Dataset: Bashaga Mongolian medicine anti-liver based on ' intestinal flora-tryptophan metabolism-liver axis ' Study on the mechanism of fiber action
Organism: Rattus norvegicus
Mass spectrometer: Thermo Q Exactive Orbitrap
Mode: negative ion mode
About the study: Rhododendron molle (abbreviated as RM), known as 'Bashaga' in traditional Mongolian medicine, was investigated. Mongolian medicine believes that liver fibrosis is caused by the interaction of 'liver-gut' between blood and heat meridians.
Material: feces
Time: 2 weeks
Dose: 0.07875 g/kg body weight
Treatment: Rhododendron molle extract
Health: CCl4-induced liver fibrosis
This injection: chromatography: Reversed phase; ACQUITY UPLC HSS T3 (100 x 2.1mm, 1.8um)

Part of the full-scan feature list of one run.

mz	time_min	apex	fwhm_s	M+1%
227.092	3.67	1.4e5	26	-
468.246	3.67	1.2e5	15	-
585.273	3.67	1.1e5	30	-
443.174	3.67	1.1e5	17	-
377.291	3.67	8.7e4	11	-
383.208	3.70	4.5e5	34	-
573.273	3.70	1.7e5	28	-
555.317	3.70	1.6e5	43	-
349.095	3.70	1.5e5	17	-
453.250	3.70	1.5e5	28	-
511.291	3.70	1.5e5	32	-
408.178	3.70	1.5e5	17	-
439.236	3.70	1.2e5	15	-
363.181	3.74	5.0e5	11	-
347.207	3.74	4.5e5	11	-
511.161	3.74	3.3e5	15	-
297.134	3.74	2.8e5	28	-
541.172	3.74	2.8e5	11	-
513.307	3.74	2.4e5	19	-
383.244	3.74	2.3e5	11	-
355.176	3.74	2.1e5	49	-
399.203	3.74	2.0e5	34	-
417.195	3.74	2.0e5	47	-
523.291	3.74	2.0e5	32	-
452.250	3.74	2.0e5	26	-
454.266	3.74	1.9e5	15	-
473.185	3.74	1.7e5	47	-
573.198	3.74	1.6e5	11	-
527.193	3.74	1.6e5	19	-
583.258	3.74	1.5e5	11	-
171.102	3.74	1.4e5	21	-
496.240	3.74	1.3e5	13	-
471.169	3.74	1.2e5	17	-
353.160	3.74	1.2e5	26	-
557.242	3.74	1.2e5	13	-
283.085	3.74	1.1e5	15	-
377.125	3.77	5.6e5	13	-
412.104	3.77	5.3e5	9	-
351.181	3.77	5.3e5	9	-
357.192	3.77	4.7e5	32	-
321.182	3.77	4.7e5	9	-
299.096	3.77	4.6e5	9	-
247.155	3.77	4.2e5	9	-
317.107	3.77	4.1e5	15	-
439.270	3.77	3.8e5	26	-
433.190	3.77	3.6e5	30	-
311.150	3.77	3.4e5	19	-
421.153	3.77	3.3e5	21	-
211.060	3.77	3.2e5	11	-
429.158	3.77	3.2e5	28	-
229.108	3.77	3.1e5	28	-
543.263	3.77	2.7e5	28	-
239.129	3.77	2.6e5	19	-
563.239	3.77	2.5e5	9	-
401.164	3.77	2.3e5	26	-
503.232	3.77	2.3e5	13	-
381.159	3.77	2.3e5	24	-
571.257	3.77	2.3e5	19	-
437.221	3.77	2.2e5	19	-
417.213	3.77	2.2e5	17	-
363.110	3.77	2.1e5	36	-
449.185	3.77	2.0e5	36	-
327.090	3.77	1.9e5	41	-
555.187	3.77	1.9e5	11	-
267.091	3.77	1.7e5	19	-
417.249	3.77	1.7e5	26	-
589.304	3.77	1.6e5	15	-
433.244	3.77	1.5e5	22	-
473.221	3.77	1.5e5	26	-
619.315	3.77	1.4e5	32	-
397.187	3.77	1.4e5	32	-
553.302	3.77	1.4e5	28	-
411.148	3.77	1.3e5	13	-
499.200	3.77	1.2e5	54	-
467.195	3.77	1.1e5	32	-
475.237	3.77	1.1e5	11	-
497.312	3.81	5.2e5	32	31
119.049	3.81	4.7e5	9	-
241.144	3.81	4.6e5	15	-
495.296	3.81	3.7e5	28	40
127.075	3.81	3.6e5	11	-
553.339	3.81	3.4e5	19	-
619.277	3.81	3.3e5	17	-
197.081	3.81	3.0e5	6	-
413.055	3.81	2.6e5	9	-
351.111	3.81	2.4e5	17	-
337.133	3.81	2.3e5	21	-
345.192	3.81	2.0e5	32	-
753.384	3.81	1.8e5	9	-
282.086	3.81	1.7e5	19	-
419.265	3.81	1.6e5	28	-
565.339	3.81	1.6e5	28	-
291.091	3.84	4.2e5	15	-
483.206	3.84	3.4e5	30	-
269.139	3.84	3.3e5	34	-
559.258	3.84	1.9e5	24	-
267.124	3.84	1.8e5	37	-
261.113	3.84	1.6e5	15	-
489.271	3.84	1.5e5	15	-
515.232	3.84	1.3e5	24	-
455.174	3.84	8.8e4	35	-
411.239	3.88	5.6e5	32	-
235.101	3.88	4.5e5	9	-
319.122	3.88	4.5e5	22	-
525.307	3.88	4.3e5	30	41
341.197	3.88	4.2e5	58	-
501.217	3.88	4.1e5	32	-
299.186	3.88	3.8e5	26	-
281.139	3.88	3.6e5	30	-
315.181	3.88	3.2e5	39	-
297.171	3.88	3.1e5	39	-
527.268	3.88	3.0e5	45	-
470.230	3.88	2.9e5	15	-
409.259	3.88	2.9e5	17	-
337.166	3.88	2.8e5	17	-
387.185	3.88	2.7e5	11	-
541.339	3.88	2.7e5	34	-
575.288	3.88	2.5e5	15	-
514.347	3.88	2.4e5	52	-
267.160	3.88	2.4e5	24	-
489.251	3.88	2.3e5	24	-
343.176	3.88	2.0e5	39	-
483.308	3.88	1.9e5	11	-
373.187	3.88	1.9e5	43	-
557.278	3.88	1.8e5	41	-
499.328	3.88	1.8e5	41	-
327.181	3.88	1.8e5	28	-
228.074	3.88	1.7e5	28	-
435.239	3.88	1.6e5	50	-
369.192	3.88	1.6e5	49	-
544.313	3.88	1.6e5	35	-
419.185	3.88	1.5e5	9	-
353.197	3.88	1.5e5	52	-
603.320	3.88	1.4e5	37	-
525.176	3.88	1.4e5	11	-
455.265	3.88	1.3e5	19	-
571.294	3.88	1.3e5	41	-
295.119	3.88	1.3e5	17	-
643.335	3.88	1.3e5	11	-
483.260	3.88	1.2e5	30	-
385.223	3.92	5.7e5	43	18
439.187	3.92	5.5e5	7	-
401.218	3.92	5.1e5	43	-
502.183	3.92	5.0e5	9	-
345.134	3.92	4.8e5	9	-
437.254	3.92	4.6e5	26	28
493.300	3.92	4.6e5	9	-
387.149	3.92	4.2e5	24	-
293.107	3.92	3.9e5	13	-
514.283	3.92	3.5e5	13	-
425.185	3.92	3.2e5	32	-
378.119	3.92	3.1e5	17	-
279.124	3.92	3.0e5	22	-
567.353	3.92	2.7e5	19	-
507.296	3.92	2.7e5	47	-
445.328	3.92	2.6e5	9	-
163.039	3.92	2.6e5	11	-
265.144	3.92	2.5e5	17	-
420.214	3.92	2.4e5	13	-
569.334	3.92	2.1e5	26	-
408.224	3.92	2.0e5	13	-
467.231	3.92	2.0e5	13	-
450.235	3.92	2.0e5	24	-
498.283	3.92	1.9e5	17	-
447.169	3.92	1.7e5	52	-
541.247	3.92	1.4e5	43	-
413.217	3.92	1.4e5	30	-
279.091	3.92	1.4e5	9	-
601.305	3.92	1.3e5	45	-
445.190	3.92	1.3e5	58	-
355.213	3.92	1.2e5	11	-
568.313	3.92	1.1e5	19	-
341.104	3.92	1.0e5	11	-
303.218	3.95	5.3e5	11	-
445.226	3.95	4.8e5	15	-
235.064	3.95	4.8e5	13	-
339.181	3.95	4.8e5	19	-
419.135	3.95	3.6e5	15	-
409.223	3.95	3.5e5	39	-
515.313	3.95	3.5e5	9	-
483.237	3.95	2.3e5	9	-
537.308	3.95	2.1e5	47	-
395.208	3.95	1.9e5	24	-
542.297	3.95	1.2e5	17	-
485.312	3.95	9.5e4	24	-
367.212	3.99	5.7e5	60	27
581.166	3.99	5.1e5	11	-
391.270	3.99	3.7e5	28	-
419.081	3.99	3.2e5	9	-
331.155	3.99	3.0e5	9	-
325.202	3.99	2.7e5	32	-
359.115	3.99	2.5e5	39	-
413.163	3.99	2.4e5	60	-
687.270	3.99	2.3e5	13	-
482.261	3.99	2.1e5	9	-
459.254	3.99	1.7e5	13	-
555.353	3.99	1.7e5	43	-
465.249	3.99	1.7e5	32	-
371.171	3.99	1.6e5	37	-
503.266	3.99	1.0e5	43	-
